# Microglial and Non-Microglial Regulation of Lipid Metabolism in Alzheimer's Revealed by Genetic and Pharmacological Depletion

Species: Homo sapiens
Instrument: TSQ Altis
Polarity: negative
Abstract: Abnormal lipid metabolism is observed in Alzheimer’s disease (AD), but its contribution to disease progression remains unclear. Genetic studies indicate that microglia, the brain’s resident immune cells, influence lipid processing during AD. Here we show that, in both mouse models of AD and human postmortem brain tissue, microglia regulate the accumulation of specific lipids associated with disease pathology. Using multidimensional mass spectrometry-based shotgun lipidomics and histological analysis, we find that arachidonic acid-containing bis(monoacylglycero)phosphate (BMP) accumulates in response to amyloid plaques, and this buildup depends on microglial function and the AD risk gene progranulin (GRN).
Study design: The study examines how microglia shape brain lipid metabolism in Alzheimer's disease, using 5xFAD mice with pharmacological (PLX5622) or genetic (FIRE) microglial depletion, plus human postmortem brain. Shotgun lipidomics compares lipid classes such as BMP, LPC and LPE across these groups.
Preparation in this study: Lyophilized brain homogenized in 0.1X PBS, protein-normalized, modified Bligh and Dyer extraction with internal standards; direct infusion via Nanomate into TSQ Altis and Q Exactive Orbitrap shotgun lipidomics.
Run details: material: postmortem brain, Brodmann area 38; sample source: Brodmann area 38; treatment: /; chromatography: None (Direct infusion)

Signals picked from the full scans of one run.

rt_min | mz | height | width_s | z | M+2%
0.05 | 782.4 | 1.1e5 | 3 | - | -
0.05 | 783.4 | 9.4e4 | 3 | - | -
0.08 | 603.0 | 3.1e4 | 2 | - | -
0.09 | 660.9 | 3.1e4 | 6 | - | -
0.11 | 952.6 | 2.1e4 | 6 | - | -
0.12 | 684.8 | 7.1e4 | 4 | - | -
0.12 | 801.9 | 5.3e4 | 4 | - | -
0.12 | 689.0 | 3.7e4 | 5 | - | -
0.12 | 949.6 | 3.6e4 | 10 | - | -
0.12 | 654.2 | 3.3e4 | 3 | - | -
0.12 | 646.0 | 3.1e4 | 6 | - | -
0.12 | 947.3 | 2.6e4 | 7 | - | -
0.13 | 692.8 | 5.6e4 | 4 | - | -
0.13 | 954.2 | 3.2e4 | 10 | - | -
0.13 | 985.1 | 2.4e4 | 6 | - | -
0.13 | 883.0 | 1.8e4 | 10 | - | -
0.15 | 693.8 | 9.3e4 | 6 | - | -
0.15 | 658.2 | 9.0e4 | 9 | - | -
0.15 | 922.7 | 5.2e4 | 18 | - | -
0.15 | 675.3 | 5.1e4 | 6 | - | -
0.15 | 739.1 | 5.0e4 | 5 | - | -
0.15 | 969.9 | 4.1e4 | 4 | 1 | -
0.15 | 988.9 | 4.0e4 | 6 | - | -
0.15 | 817.0 | 3.5e4 | 6 | - | -
0.16 | 741.2 | 6.6e4 | 8 | - | -
0.16 | 798.8 | 5.2e4 | 3 | - | -
0.16 | 677.7 | 4.5e4 | 14 | - | -
0.16 | 676.1 | 4.1e4 | 6 | - | -
0.16 | 996.7 | 3.2e4 | 9 | - | -
0.16 | 622.0 | 2.3e4 | 6 | - | -
0.17 | 998.5 | 9.4e4 | 5 | - | -
0.17 | 812.2 | 8.8e4 | 9 | - | -
0.17 | 654.6 | 5.5e4 | 9 | - | -
0.17 | 670.8 | 5.5e4 | 6 | - | -
0.17 | 978.6 | 5.2e4 | 7 | - | -
0.17 | 685.6 | 3.8e4 | 5 | - | -
0.19 | 623.2 | 1.9e5 | 3 | 1 | -
0.19 | 650.4 | 1.4e5 | 6 | - | -
0.19 | 622.4 | 1.2e5 | 4 | - | -
0.19 | 718.5 | 1.1e5 | 5 | - | -
0.19 | 633.5 | 9.8e4 | 4 | - | -
0.19 | 727.2 | 9.0e4 | 5 | - | -
0.19 | 602.3 | 8.8e4 | 4 | - | -
0.19 | 772.3 | 8.1e4 | 9 | - | -
0.19 | 673.0 | 8.1e4 | 15 | 1 | -
0.19 | 640.3 | 7.9e4 | 7 | - | -
0.19 | 628.6 | 6.1e4 | 9 | - | -
0.19 | 616.4 | 5.9e4 | 7 | - | -
0.19 | 972.5 | 4.9e4 | 9 | - | -
0.19 | 898.8 | 4.7e4 | 5 | - | -
0.19 | 648.1 | 4.5e4 | 6 | - | -
0.19 | 982.2 | 3.3e4 | 6 | - | -
0.20 | 728.0 | 7.8e4 | 10 | - | -
0.20 | 724.3 | 7.0e4 | 6 | - | -
0.20 | 668.1 | 6.8e4 | 6 | - | -
0.20 | 921.7 | 6.2e4 | 28 | - | -
0.20 | 626.2 | 5.8e4 | 8 | - | -
0.20 | 855.5 | 5.7e4 | 6 | - | -
0.20 | 986.7 | 5.5e4 | 8 | - | -
0.20 | 964.8 | 5.4e4 | 6 | - | -
0.20 | 636.9 | 5.4e4 | 9 | - | -
0.20 | 923.3 | 4.8e4 | 8 | 1 | -
0.20 | 977.1 | 4.2e4 | 4 | - | -
0.20 | 697.9 | 4.1e4 | 9 | - | -
0.21 | 669.7 | 7.7e4 | 12 | - | -
0.21 | 763.4 | 7.7e4 | 14 | - | -
0.21 | 740.4 | 6.9e4 | 11 | - | -
0.21 | 664.5 | 6.7e4 | 3 | - | -
0.21 | 626.6 | 6.4e4 | 10 | - | -
0.21 | 755.3 | 6.1e4 | 11 | - | -
0.21 | 819.8 | 6.0e4 | 8 | - | -
0.21 | 705.1 | 5.7e4 | 10 | - | -
0.21 | 915.1 | 4.7e4 | 10 | - | -
0.21 | 641.7 | 3.9e4 | 9 | - | -
0.23 | 652.4 | 8.8e4 | 7 | - | -
0.23 | 738.2 | 8.7e4 | 12 | - | -
0.23 | 657.3 | 8.2e4 | 7 | - | -
0.23 | 663.2 | 6.9e4 | 6 | - | -
0.23 | 612.6 | 6.8e4 | 12 | - | -
0.23 | 681.7 | 6.7e4 | 14 | - | -
0.23 | 642.8 | 6.5e4 | 8 | - | -
0.23 | 964.0 | 4.0e4 | 9 | - | -
0.23 | 925.0 | 4.0e4 | 5 | - | -
0.23 | 948.0 | 2.7e4 | 6 | - | -
0.24 | 864.5 | 8.6e4 | 7 | 1 | -
0.24 | 648.6 | 8.5e4 | 13 | - | -
0.24 | 634.7 | 8.3e4 | 10 | - | -
0.24 | 685.2 | 8.2e4 | 8 | - | -
0.24 | 675.0 | 7.9e4 | 9 | - | -
0.24 | 631.8 | 7.8e4 | 16 | - | -
0.24 | 637.6 | 7.6e4 | 34 | - | -
0.24 | 655.7 | 7.5e4 | 5 | - | -
0.24 | 619.6 | 6.8e4 | 6 | - | -
0.24 | 872.3 | 6.6e4 | 5 | - | -
0.24 | 707.4 | 6.3e4 | 20 | - | -
0.24 | 783.0 | 5.3e4 | 9 | - | -
0.24 | 643.7 | 5.2e4 | 11 | - | -
0.24 | 984.0 | 4.2e4 | 10 | - | -
0.24 | 980.9 | 4.0e4 | 3 | - | -
0.24 | 998.0 | 3.7e4 | 10 | - | -
